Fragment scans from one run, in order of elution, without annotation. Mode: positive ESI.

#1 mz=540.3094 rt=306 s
Peak,m/z,int
1,215.1476,999
2,200.1474,414
3,228.1432,247
4,70.0678,204
5,86.0999,157
6,216.1506,109
7,316.1993,89
8,155.1239,76
9,183.1201,69
10,308.2096,61
11,426.7614,55
12,427.2664,51
13,201.1500,46
14,183.1564,45
15,211.1526,45
16,195.1205,42
17,141.1083,42
18,213.1683,41
19,409.2615,38
20,185.1720,38
21,229.1477,36
22,417.7568,33
23,531.3243,32
24,391.2505,32

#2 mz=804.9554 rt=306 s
Peak,m/z,int
1,229.1637,999
2,530.3180,917
3,531.3216,270
4,155.0879,157
5,230.1674,119
6,302.1618,103
7,376.2382,72
8,308.2094,51
9,127.0917,50
10,532.3241,48
11,527.3043,47
12,70.0680,43
13,245.1247,42
14,120.0858,37
15,215.1485,34
16,638.3769,34
17,399.2197,33

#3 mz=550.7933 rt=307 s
Peak,m/z,int
1,230.1228,999
2,70.0678,398
3,136.0811,325
4,110.0759,222
5,217.1423,188
6,245.1381,166
7,235.1535,132
8,263.1496,128
9,183.1567,125
10,337.2377,123
11,116.0749,120
12,231.1258,105
13,155.0875,97
14,252.1447,93
15,169.1404,87
16,120.0861,80
17,213.0953,73
18,86.1001,72
19,253.1406,62
20,235.1282,58
21,365.2335,56
22,419.7434,56
23,72.0833,53
24,229.1628,53
25,197.1360,47
26,261.1333,44
27,507.2794,44
28,133.0665,41

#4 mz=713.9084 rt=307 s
Peak,m/z,int
1,110.0757,999
2,200.1475,852
3,229.1647,704
4,215.1481,656
5,70.0678,478
6,600.8686,326
7,228.1432,325
8,600.3658,317
9,530.3174,310
10,253.1393,270
11,86.0996,255
12,230.1236,209
13,116.0753,201
14,155.0885,182
15,244.1392,177
16,235.1302,169
17,183.1563,153
18,542.8306,132
19,169.1409,124
20,120.0866,123
21,211.1523,118
22,244.1758,116
23,201.1501,106
24,325.2011,99
25,212.1122,96
26,531.3173,95
27,308.2097,95
28,375.1809,94

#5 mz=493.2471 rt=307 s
Peak,m/z,int
1,70.0679,999
2,167.0885,696
3,217.1422,437
4,233.1045,365
5,129.1073,357
6,244.1753,345
7,86.0999,290
8,120.0855,285
9,226.1642,283
10,185.0993,271
11,244.1397,263
12,406.9020,261
13,245.1385,220
14,104.0567,213
15,229.1633,213
16,84.0477,210
17,487.2734,205
18,226.1283,185
19,215.0931,167
20,261.1009,164
21,243.0889,156
22,84.0842,155
23,110.0753,155
24,102.0587,153
25,407.2361,139
26,72.0833,129
27,116.0750,122
28,147.1195,117

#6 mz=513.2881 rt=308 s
Peak,m/z,int
1,245.1230,999
2,70.0677,236
3,171.1556,221
4,199.1518,220
5,414.2342,212
6,342.1949,143
7,120.0854,124
8,246.1265,120
9,414.7354,113
10,72.0835,112
11,217.1421,92
12,455.2839,75
13,84.0479,57
14,195.1201,51
15,427.2869,49
16,126.0598,38
17,358.2274,37
18,86.0996,35
19,415.2387,35
20,227.1114,33
21,472.3102,32
22,101.0747,32

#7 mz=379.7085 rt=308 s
Peak,m/z,int
1,70.0677,999
2,118.0908,810
3,72.0834,737
4,217.1419,497
5,171.1192,400
6,143.1233,388
7,344.1951,366
8,102.0588,282
9,245.1380,273
10,120.0854,228
11,227.1115,212
12,229.1271,180
13,199.1158,166
14,268.1761,159
15,84.0477,134
16,183.1202,101
17,326.1838,95
18,321.1813,87
19,169.1039,84
20,141.1079,78
21,218.1450,70
22,71.0712,65
23,169.1401,58
24,345.1984,54
25,247.1382,53
26,119.0937,49
27,246.1408,44
28,116.0750,44

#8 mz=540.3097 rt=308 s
Peak,m/z,int
1,215.1472,999
2,200.1472,401
3,228.1432,229
4,70.0677,227
5,86.0997,156
6,216.1505,98
7,316.1987,76
8,155.1238,70
9,308.2079,67
10,426.7614,54
11,185.1719,52
12,183.1197,46
13,427.2667,45
14,201.1503,44
15,183.1562,43
16,141.1077,43
17,211.1521,42
18,213.1679,39
19,409.2623,35
20,195.1203,31
21,229.1469,31

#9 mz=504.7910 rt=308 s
Peak,m/z,int
1,230.1224,999
2,70.0677,225
3,226.1273,144
4,231.1259,112
5,229.1635,76
6,213.0954,71
7,339.2163,62
8,468.2654,47
9,101.0750,43
10,72.0836,43
11,197.1367,43
12,198.1316,42
13,133.0661,39
14,86.0997,39

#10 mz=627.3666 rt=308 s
Peak,m/z,int
1,527.8198,999
2,229.1638,909
3,383.2438,732
4,70.0678,573
5,528.3217,551
6,286.1873,409
7,217.1420,386
8,245.1373,362
9,155.0873,258
10,171.1553,235
11,528.8232,212
12,472.2954,206
13,246.1908,175
14,183.1560,171
15,147.1189,168
16,199.1520,164
17,72.0835,151
18,211.1523,138
19,384.2469,137
20,230.1669,127
21,227.1125,122
22,129.1068,114
23,328.2354,108
24,583.3469,103
25,120.0851,103
26,344.1958,81
27,199.1158,78
28,130.0905,76

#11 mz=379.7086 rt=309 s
Peak,m/z,int
1,70.0676,999
2,72.0834,677
3,118.0906,675
4,217.1419,436
5,171.1194,354
6,344.1946,297
7,143.1232,292
8,102.0588,237
9,245.1377,236
10,120.0852,201
11,227.1115,185
12,229.1272,176
13,268.1758,158
14,199.1153,143
15,84.0475,129
16,183.1200,77
17,141.1079,73
18,326.1831,71
19,169.1039,63
20,218.1451,60
21,321.1805,57
22,71.0711,56
23,247.1386,56
24,169.1399,51
25,345.1983,49
26,119.0941,48
27,246.1409,43
28,116.0750,42

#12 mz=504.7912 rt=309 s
Peak,m/z,int
1,230.1223,999
2,70.0676,226
3,226.1272,147
4,231.1254,114
5,213.0950,82
6,229.1639,54
7,339.2161,52
8,468.2627,43
9,133.0655,43
10,101.0749,42
11,72.0831,39
12,325.1997,38
13,197.1363,37
14,198.1317,36
15,86.0995,36
16,329.1951,32

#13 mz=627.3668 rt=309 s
Peak,m/z,int
1,229.1632,999
2,383.2433,789
3,527.8201,743
4,286.1875,518
5,70.0677,467
6,528.3210,416
7,217.1423,390
8,245.1382,374
9,155.0872,340
10,183.1566,221
11,171.1561,187
12,384.2464,181
13,211.1523,176
14,472.2961,146
15,328.2357,142
16,147.1188,135
17,199.1516,132
18,528.8238,129
19,246.1910,127
20,230.1657,117
21,120.0857,116
22,72.0833,105
23,129.1073,102
24,227.1123,100
25,583.3444,87
26,337.2370,84
27,344.1959,80
28,530.3179,74

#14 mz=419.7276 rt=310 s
Peak,m/z,int
1,230.1223,999
2,70.0677,616
3,155.0875,280
4,217.1419,171
5,183.1564,135
6,231.1258,113
7,365.2323,110
8,245.1380,106
9,213.0953,99
10,337.2377,80
11,86.0997,59
12,127.0920,51
13,120.0850,50
14,252.1446,48
15,240.1808,40
16,116.0749,40
17,399.2184,38
18,133.0657,37
19,244.1379,34

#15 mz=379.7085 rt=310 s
Peak,m/z,int
1,70.0675,999
2,118.0905,767
3,72.0833,691
4,217.1417,468
5,171.1192,381
6,143.1233,336
7,344.1948,326
8,102.0587,235
9,245.1376,231
10,227.1114,207
11,120.0852,201
12,229.1265,185
13,199.1152,165
14,268.1758,150
15,84.0474,134
16,169.1037,95
17,183.1196,93
18,326.1839,91
19,141.1074,83
20,321.1805,71
21,218.1451,69
22,247.1390,59
23,345.1981,55
24,169.1402,48
25,71.0709,47
26,116.0753,47
27,119.0941,46
28,172.1225,45

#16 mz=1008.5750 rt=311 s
Peak,m/z,int
1,680.4226,999
2,567.3349,949
3,468.2625,672
4,339.2152,436
5,581.3508,416
6,779.4936,402
7,230.1219,397
8,226.1267,397
9,325.1990,365
10,438.2872,364
11,681.4261,346
12,568.3375,281
13,652.4267,233
14,780.4973,167
15,469.2663,153
16,329.1939,128
17,410.2914,123
18,197.1355,122
19,539.3398,120
20,582.3540,116
21,101.0745,115
22,439.2907,96
23,356.2324,96
24,751.4988,93
25,243.1468,93
26,371.2062,90
27,455.3041,82
28,340.2188,81

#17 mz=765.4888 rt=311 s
Peak,m/z,int
1,244.1383,999
2,213.1679,243
3,211.1519,121
4,147.0819,117
5,169.1398,116
6,185.1720,112
7,245.1414,107
8,310.2243,106
9,70.0676,95
10,440.2664,87
11,197.1364,72
12,86.0996,68
13,183.1564,59
14,326.2568,49
15,227.1118,49
16,338.2203,43
17,423.3139,39
18,229.1627,35

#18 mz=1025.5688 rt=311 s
Peak,m/z,int
1,583.3454,999
2,827.4601,966
3,455.2825,469
4,828.4626,418
5,342.1941,379
6,584.3493,313
7,245.1235,247
8,781.4902,224
9,486.2888,146
10,472.3098,143
11,355.1745,138
12,555.3517,133
13,456.2865,121
14,682.4173,113
15,427.2872,109
16,829.4667,106
17,782.4923,99
18,199.1513,99
19,356.1606,90
20,653.4273,89
21,373.1863,79
22,343.1971,78
23,70.0677,74
24,120.0854,63
25,585.3506,60
26,344.1964,58
27,359.2224,57
28,358.2264,55

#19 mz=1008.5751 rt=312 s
Peak,m/z,int
1,680.4224,999
2,567.3345,955
3,468.2626,661
4,581.3508,445
5,339.2154,419
6,779.4938,419
7,230.1219,374
8,681.4258,373
9,438.2873,351
10,325.1988,346
11,226.1269,323
12,568.3375,283
13,652.4266,242
14,780.4980,187
15,469.2660,162
16,539.3387,123
17,329.1945,122
18,410.2912,121
19,582.3541,119
20,197.1358,115
21,751.4976,108
22,101.0747,105
23,455.3029,95
24,439.2892,92
25,356.2314,86
26,243.1463,86
27,653.4299,83
28,371.2064,81

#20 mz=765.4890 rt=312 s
Peak,m/z,int
1,244.1381,999
2,213.1675,245
3,169.1396,131
4,147.0817,126
5,245.1413,124
6,185.1716,122
7,211.1516,114
8,310.2245,102
9,70.0675,94
10,440.2666,85
11,86.0996,73
12,197.1356,65
13,326.2558,52
14,183.1558,42
15,227.1103,39
16,423.3123,34
17,338.2193,32
18,214.1705,31
19,229.1629,31

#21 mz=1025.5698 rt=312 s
Peak,m/z,int
1,827.4592,999
2,583.3452,956
3,455.2816,476
4,828.4623,460
5,342.1934,364
6,584.3488,319
7,781.4886,252
8,245.1222,250
9,486.2880,144
10,472.3094,143
11,355.1737,136
12,555.3506,132
13,682.4172,123
14,199.1516,122
15,427.2859,121
16,456.2851,115
17,782.4919,110
18,829.4664,105
19,373.1861,100
20,653.4261,98
21,356.1604,85
22,343.1973,80
23,554.3538,76
24,359.2215,72
25,585.3519,64
26,358.2256,58
27,70.0674,58
28,683.4194,52

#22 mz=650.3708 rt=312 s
Peak,m/z,int
1,230.1221,999
2,70.0675,247
3,226.1272,177
4,213.0945,135
5,231.1247,129
6,244.1387,117
7,468.2626,107
8,86.0993,92
9,339.2162,85
10,129.1064,84
11,133.0657,69
12,229.1625,63
13,391.2485,52
14,326.2193,52
15,292.1779,52
16,136.0804,40
17,183.1560,40
18,72.0835,39
19,329.1960,38
20,256.1747,37
21,648.3629,37
22,211.1514,30

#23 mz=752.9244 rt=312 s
Peak,m/z,int
1,344.1941,999
2,751.3940,396
3,215.1469,294
4,227.1110,258
5,588.3231,186
6,217.1418,176
7,653.3843,173
8,263.1486,170
9,245.1375,147
10,326.1824,141
11,70.0677,141
12,489.2518,111
13,268.1753,110
14,360.2048,92
15,340.1733,90
16,261.1330,79
17,453.2630,74
18,226.1263,72
19,654.3898,64
20,229.1626,60
21,199.1148,58
22,166.0920,57
23,491.2668,55
24,233.1378,54
25,326.2183,52
26,169.1397,50
27,316.1962,48
28,425.2648,40

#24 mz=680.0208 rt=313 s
Peak,m/z,int
1,205.1260,999
2,244.1377,883
3,70.0673,847
4,226.1273,524
5,120.0849,490
6,266.1354,446
7,527.3005,419
8,323.1845,376
9,229.1625,359
10,314.6622,352
11,678.4424,349
12,245.1365,346
13,230.1223,338
14,72.0833,316
15,641.0169,263
16,195.1201,262
17,419.7336,255
18,110.0751,241
19,674.3735,239
20,183.1558,236
21,104.0561,236
22,217.1411,234
23,212.1483,230
24,86.0998,225
25,118.0899,214
26,363.1907,213
27,315.1643,204
28,239.1827,204

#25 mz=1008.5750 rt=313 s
Peak,m/z,int
1,680.4218,999
2,567.3337,933
3,468.2618,658
4,581.3504,410
5,779.4931,401
6,339.2147,397
7,230.1214,354
8,681.4246,354
9,438.2868,348
10,325.1986,328
11,226.1267,322
12,568.3373,281
13,652.4258,231
14,780.4969,169
15,469.2654,148
16,582.3536,127
17,329.1937,118
18,539.3387,114
19,410.2913,112
20,197.1355,112
21,101.0745,104
22,751.4980,98
23,455.3032,88
24,439.2890,85
25,356.2310,83
26,653.4284,80
27,243.1457,77
28,371.2058,76

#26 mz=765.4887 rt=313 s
Peak,m/z,int
1,244.1379,999
2,213.1674,239
3,169.1395,120
4,185.1713,119
5,147.0815,115
6,211.1515,111
7,245.1412,109
8,310.2237,96
9,70.0674,85
10,440.2670,84
11,86.0995,73
12,197.1356,64
13,326.2560,43
14,183.1557,39
15,227.1107,37
16,338.2196,36
17,423.3119,35

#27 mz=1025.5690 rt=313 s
Peak,m/z,int
1,583.3448,999
2,827.4592,961
3,455.2815,481
4,828.4622,440
5,342.1935,387
6,584.3483,330
7,245.1227,247
8,781.4889,239
9,472.3089,160
10,355.1740,138
11,486.2879,136
12,456.2848,132
13,555.3508,132
14,829.4637,115
15,682.4160,109
16,782.4918,105
17,427.2862,102
18,373.1856,101
19,199.1514,94
20,356.1620,86
21,653.4262,84
22,343.1966,75
23,70.0677,73
24,296.2077,64
25,554.3543,62
26,585.3514,62
27,359.2224,58
28,120.0849,58

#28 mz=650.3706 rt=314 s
Peak,m/z,int
1,230.1215,999
2,70.0676,213
3,226.1267,153
4,244.1384,138
5,213.0953,116
6,468.2632,106
7,231.1250,93
8,339.2148,71
9,133.0656,67
10,229.1629,62
11,86.0993,62
12,129.1065,62
13,326.2185,59
14,116.0743,48
15,72.0833,47
16,292.1768,45
17,212.1110,41
18,183.1544,39
19,198.1323,38
20,211.1527,34
21,136.0815,31
22,84.0837,31
23,391.2481,30

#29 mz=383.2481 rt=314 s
Peak,m/z,int
1,244.1378,999
2,70.0676,583
3,185.1718,521
4,86.0994,498
5,213.1674,384
6,147.0815,342
7,169.1396,174
8,72.0832,163
9,130.0545,150
10,245.1414,121
11,310.2249,116
12,227.1112,111
13,211.1518,109
14,326.2558,108
15,183.1561,79
16,197.1356,77
17,116.0748,59
18,186.1749,52
19,214.1718,52
20,84.0475,45
21,115.0903,41
22,338.2197,37
23,87.1024,34
24,71.0707,32
25,226.1277,32
26,308.2461,31

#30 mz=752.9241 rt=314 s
Peak,m/z,int
1,344.1946,999
2,215.1469,504
3,751.3972,495
4,653.3848,303
5,227.1110,218
6,70.0676,208
7,263.1485,191
8,217.1420,166
9,588.3242,163
10,245.1381,158
11,340.1748,152
12,326.1834,143
13,268.1763,129
14,489.2534,111
15,229.1633,109
16,360.2053,103
17,654.3877,103
18,453.2627,100
19,261.1325,89
20,199.1150,87
21,226.1266,86
22,326.2189,71
23,233.1368,70
24,169.1398,66
25,166.0931,66
26,244.1378,64
27,316.1979,61
28,230.1218,58

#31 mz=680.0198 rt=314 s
Peak,m/z,int
1,205.1257,999
2,527.3024,683
3,120.0849,583
4,70.0673,566
5,314.6628,455
6,226.1256,433
7,323.1832,418
8,266.1342,401
9,363.1922,310
10,244.1391,305
11,278.1601,286
12,212.1474,282
13,674.0377,275
14,118.0903,272
15,217.1418,270
16,101.0741,263
17,296.1705,252
18,419.7351,242
19,641.0150,239
20,640.6790,232
21,110.0746,229
22,315.1659,227
23,245.1362,215
24,229.1622,205
25,104.0563,203
26,528.3056,203
27,674.3728,199
28,430.2436,191

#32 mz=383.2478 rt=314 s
Peak,m/z,int
1,244.1375,999
2,70.0674,530
3,185.1713,524
4,86.0994,458
5,213.1671,413
6,147.0814,334
7,169.1394,171
8,245.1414,140
9,130.0545,135
10,72.0831,129
11,326.2543,120
12,310.2231,119
13,227.1112,114
14,183.1554,94
15,211.1514,77
16,197.1351,70
17,186.1749,61
18,116.0745,51
19,214.1712,45
20,84.0476,40
21,338.2183,39
22,110.0761,31
23,71.0711,30

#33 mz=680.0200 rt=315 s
Peak,m/z,int
1,205.1252,999
2,527.3004,583
3,70.0675,570
4,120.0847,545
5,314.6622,447
6,266.1335,427
7,226.1268,390
8,323.1830,381
9,363.1892,316
10,674.3691,269
11,641.0121,258
12,212.1474,251
13,118.0904,238
14,296.1705,235
15,640.6799,230
16,315.1662,226
17,101.0744,222
18,278.1607,205
19,430.2439,204
20,419.7353,201
21,110.0749,200
22,217.1414,190
23,395.2427,187
24,244.1374,183
25,104.0560,183
26,678.4043,182
27,528.3040,176
28,245.1357,169

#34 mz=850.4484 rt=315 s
Peak,m/z,int
1,257.1373,999
2,201.1454,523
3,229.1413,441
4,230.1215,433
5,411.2174,390
6,349.2354,189
7,258.1405,158
8,132.0851,146
9,593.3643,133
10,621.3615,102
11,377.2321,82
12,412.2202,82
13,183.1554,77
14,202.1487,74
15,264.1433,73
16,70.0674,56
17,226.1267,54
18,594.3677,50
19,231.1246,48
20,211.1514,48
21,244.1373,47
22,444.2606,47
23,350.2382,47
24,354.1943,43
25,524.3053,42
26,508.2725,40
27,496.3081,39
28,167.0871,34

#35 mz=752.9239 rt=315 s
Peak,m/z,int
1,344.1932,999
2,751.3997,748
3,215.1468,705
4,653.3840,424
5,70.0671,266
6,340.1732,263
7,227.1102,230
8,263.1478,220
9,217.1417,205
10,326.1814,177
11,226.1269,173
12,245.1375,166
13,588.3223,156
14,360.2052,150
15,453.2616,149
16,654.3857,127
17,268.1747,124
18,229.1625,121
19,489.2512,119
20,217.0891,119
21,261.1333,114
22,326.2177,100
23,316.1973,93
24,244.1370,90
25,169.1398,77
26,197.1362,75
27,750.4268,68
28,230.1218,66

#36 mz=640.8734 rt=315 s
Peak,m/z,int
1,541.8208,999
2,639.3710,818
3,542.3221,721
4,70.0672,695
5,201.1455,640
6,257.1370,611
7,229.1621,489
8,229.1420,441
9,217.1412,417
10,245.1363,372
11,171.1556,263
12,244.1375,256
13,500.3005,234
14,274.1971,226
15,211.1513,223
16,199.1515,210
17,183.1562,180
18,120.0848,180
19,132.0847,169
20,72.0829,166
21,542.8241,166
22,530.3158,157
23,215.1465,145
24,638.8489,144
25,344.1952,138
26,258.1420,127
27,493.2947,123
28,86.0989,121

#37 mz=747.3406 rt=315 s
Peak,m/z,int
1,244.1741,999
2,70.0674,669
3,147.1179,228
4,357.1252,221
5,232.0728,152
6,226.1621,149
7,129.1065,149
8,245.1771,121
9,217.1411,85
10,213.1320,68
11,84.0835,61
12,211.1518,59
13,260.0681,59
14,308.2068,59
15,245.1339,58
16,229.1628,58
17,358.1277,54
18,329.1277,51
19,183.1557,50
20,130.0907,48
21,86.0991,47
22,120.0846,42
23,244.1371,40
24,261.1321,39
25,226.1266,39
26,169.1393,36
27,116.0748,34
28,101.1112,33

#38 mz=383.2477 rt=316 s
Peak,m/z,int
1,244.1374,999
2,86.0993,469
3,185.1713,445
4,70.0673,426
5,213.1669,375
6,147.0813,312
7,169.1392,168
8,130.0541,138
9,245.1407,129
10,72.0832,115
11,310.2230,100
12,227.1103,100
13,211.1511,83
14,326.2550,83
15,197.1352,78
16,183.1558,75
17,186.1745,65
18,214.1701,42
19,84.0473,39
20,338.2192,36
21,87.1027,33
22,115.0906,30
23,116.0741,30

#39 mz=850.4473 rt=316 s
Peak,m/z,int
1,257.1370,999
2,201.1453,520
3,229.1413,445
4,230.1212,432
5,411.2161,336
6,349.2352,187
7,258.1404,160
8,132.0850,136
9,593.3644,116
10,183.1550,90
11,621.3607,80
12,412.2188,77
13,377.2307,77
14,244.1375,72
15,264.1430,68
16,226.1262,59
17,202.1489,57
18,496.3057,50
19,70.0675,47
20,167.0869,47
21,211.1511,44
22,508.2716,44
23,594.3681,41
24,354.1928,41
25,524.3041,39
26,350.2386,34
27,231.1252,33

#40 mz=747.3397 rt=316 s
Peak,m/z,int
1,244.1735,999
2,70.0674,639
3,357.1237,233
4,147.1177,208
5,129.1066,166
6,232.0710,145
7,226.1624,136
8,245.1766,123
9,84.0834,84
10,217.1405,81
11,260.0677,75
12,213.1308,62
13,86.0991,57
14,245.1371,56
15,229.1637,51
16,130.0907,51
17,329.1267,46
18,183.1553,42
19,308.2076,42
20,101.1108,42
21,211.1508,41
22,358.1269,40
23,226.1270,37
24,244.1372,35
25,116.0741,34
26,227.1489,31
27,215.1472,30
28,120.0850,30

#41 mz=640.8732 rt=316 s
Peak,m/z,int
1,639.3715,999
2,257.1369,845
3,201.1454,839
4,541.8211,773
5,229.1413,630
6,70.0673,611
7,542.3217,497
8,229.1622,482
9,244.1377,460
10,245.1369,272
11,132.0852,272
12,217.1407,255
13,171.1545,229
14,211.1512,213
15,215.1461,189
16,274.1963,178
17,258.1414,178
18,183.1555,178
19,202.1485,166
20,120.0853,165
21,542.8247,155
22,500.2993,153
23,86.0996,147
24,395.2422,142
25,230.1443,121
26,638.3630,121
27,493.2938,120
28,411.2169,119

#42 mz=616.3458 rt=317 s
Peak,m/z,int
1,70.0673,999
2,116.0744,977
3,233.1363,859
4,531.3104,707
5,143.1228,696
6,136.0801,572
7,217.1415,495
8,183.1550,484
9,211.1513,475
10,244.1374,458
11,531.8123,445
12,363.1894,437
13,359.2048,396
14,86.0996,383
15,110.0748,370
16,263.1481,363
17,72.0826,334
18,341.1931,329
19,329.1948,304
20,337.2346,303
21,229.1627,303
22,171.1184,301
23,226.1261,284
24,235.1510,270
25,476.2770,262
26,484.2830,253
27,245.1371,248
28,407.2181,240

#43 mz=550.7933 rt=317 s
Peak,m/z,int
1,230.1209,999
2,70.0673,315
3,136.0799,176
4,337.2346,145
5,155.0864,132
6,183.1550,129
7,263.1477,119
8,231.1241,112
9,217.1404,111
10,235.1516,107
11,213.0939,92
12,245.1361,87
13,419.7406,72
14,252.1428,68
15,365.2301,60
16,133.0648,44
17,229.1619,42
18,507.2774,40
19,211.1506,39
20,72.0830,39
21,116.0744,38
22,86.0990,33
23,240.1795,33

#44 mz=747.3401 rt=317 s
Peak,m/z,int
1,244.1734,999
2,70.0672,674
3,147.1174,223
4,357.1233,219
5,129.1062,159
6,226.1622,151
7,232.0712,139
8,245.1763,119
9,260.0669,77
10,84.0838,73
11,217.1397,69
12,245.1346,55
13,329.1275,54
14,213.1297,52
15,183.1549,50
16,86.0990,47
17,229.1620,47
18,130.0910,40
19,211.1514,39
20,358.1259,36
21,308.2066,36
22,101.1108,34
23,110.0750,30

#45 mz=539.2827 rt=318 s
Peak,m/z,int
1,215.1462,999
2,70.0672,548
3,167.0871,248
4,217.1411,208
5,110.0745,202
6,116.0743,186
7,226.1627,176
8,229.1624,176
9,86.0992,175
10,200.1461,159
11,185.1705,142
12,427.2684,130
13,213.1670,99
14,216.1494,95
15,253.1380,95
16,244.1374,91
17,235.1272,78
18,228.1411,76
19,201.1301,72
20,328.2348,64
21,120.0845,63
22,211.1505,61
23,251.1579,60
24,129.1063,58
25,183.1553,58
26,156.0814,55
27,245.1357,54
28,226.1260,43

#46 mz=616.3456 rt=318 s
Peak,m/z,int
1,70.0675,999
2,116.0743,711
3,136.0800,590
4,233.1361,507
5,183.1553,487
6,531.3102,460
7,143.1225,447
8,359.2046,412
9,531.8113,399
10,217.1411,394
11,244.1377,380
12,329.1928,377
13,341.1931,357
14,211.1515,337
15,263.1478,310
16,235.1515,304
17,229.1629,296
18,72.0831,295
19,484.2813,284
20,245.1367,254
21,337.2341,253
22,363.1887,250
23,110.0749,232
24,226.1263,223
25,86.0993,220
26,171.1186,210
27,365.2310,208
28,262.1474,206

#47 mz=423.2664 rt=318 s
Peak,m/z,int
1,116.0743,999
2,110.0748,519
3,70.0676,373
4,86.0993,244
5,351.7484,107
6,223.1627,79
7,117.0781,68
8,230.1222,66
9,294.1658,65
10,379.2579,55
11,183.1558,52
12,72.0833,46
13,251.1586,46
14,178.1398,43
15,407.2538,42
16,229.1625,36
17,352.2497,35
18,111.0768,35
19,365.7455,35
20,171.1175,34
21,276.1541,34
22,132.0850,33
23,115.0908,30

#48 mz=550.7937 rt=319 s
Peak,m/z,int
1,230.1212,999
2,70.0673,295
3,136.0805,169
4,183.1555,145
5,337.2353,141
6,263.1478,126
7,155.0865,124
8,235.1520,113
9,231.1238,111
10,213.0946,98
11,217.1412,95
12,245.1367,82
13,419.7401,71
14,252.1432,68
15,365.2316,68
16,211.1517,48
17,133.0653,45
18,229.1626,43
19,240.1791,40
20,507.2768,40
21,86.0992,35
22,116.0743,34
23,420.2415,31

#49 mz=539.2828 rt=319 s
Peak,m/z,int
1,215.1462,999
2,70.0674,451
3,167.0871,201
4,217.1409,179
5,229.1618,178
6,185.1713,168
7,86.0991,165
8,110.0745,163
9,226.1621,160
10,213.1660,158
11,116.0740,150
12,200.1464,125
13,427.2676,121
14,244.1369,108
15,328.2338,90
16,235.1273,75
17,211.1511,64
18,129.1059,62
19,226.1266,59
20,228.1418,57
21,253.1386,56
22,183.1550,56
23,216.1503,53
24,245.1360,52
25,120.0843,52
26,201.1301,49
27,448.3186,42
28,173.1340,38

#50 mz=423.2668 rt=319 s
Peak,m/z,int
1,116.0743,999
2,110.0747,511
3,70.0673,297
4,86.0991,207
5,351.7478,85
6,223.1626,68
7,294.1662,66
8,117.0774,65
9,183.1555,61
10,178.1396,48
11,407.2533,43
12,379.2589,41
13,115.0901,40
14,72.0833,38
15,251.1582,36
16,365.7468,35
17,229.1622,34
18,352.2493,34
19,171.1193,31
20,276.1555,31

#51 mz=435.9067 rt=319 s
Peak,m/z,int
1,116.0743,999
2,70.0673,664
3,167.0871,493
4,233.1030,272
5,231.1320,266
6,185.0978,243
7,217.1405,218
8,110.0750,211
9,86.0992,178
10,349.2217,147
11,226.1623,144
12,245.1360,117
13,215.0920,104
14,120.0849,103
15,183.1554,100
16,243.0884,96
17,261.0999,86
18,84.0471,80
19,223.1629,69
20,211.1508,69
21,102.0581,64
22,104.0560,64
23,129.1066,60
24,168.0901,45
25,115.0904,45
26,218.1422,43
27,117.0777,43
28,251.1593,40

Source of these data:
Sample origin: Burkholderia
Mass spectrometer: impact
Medium: LB
Genotype: hmgA variant
Strain: Burkholderia cenocepacia J2315
Extract: solid-phase extraction
Study: Burkholderia trimethoprim LB
Repository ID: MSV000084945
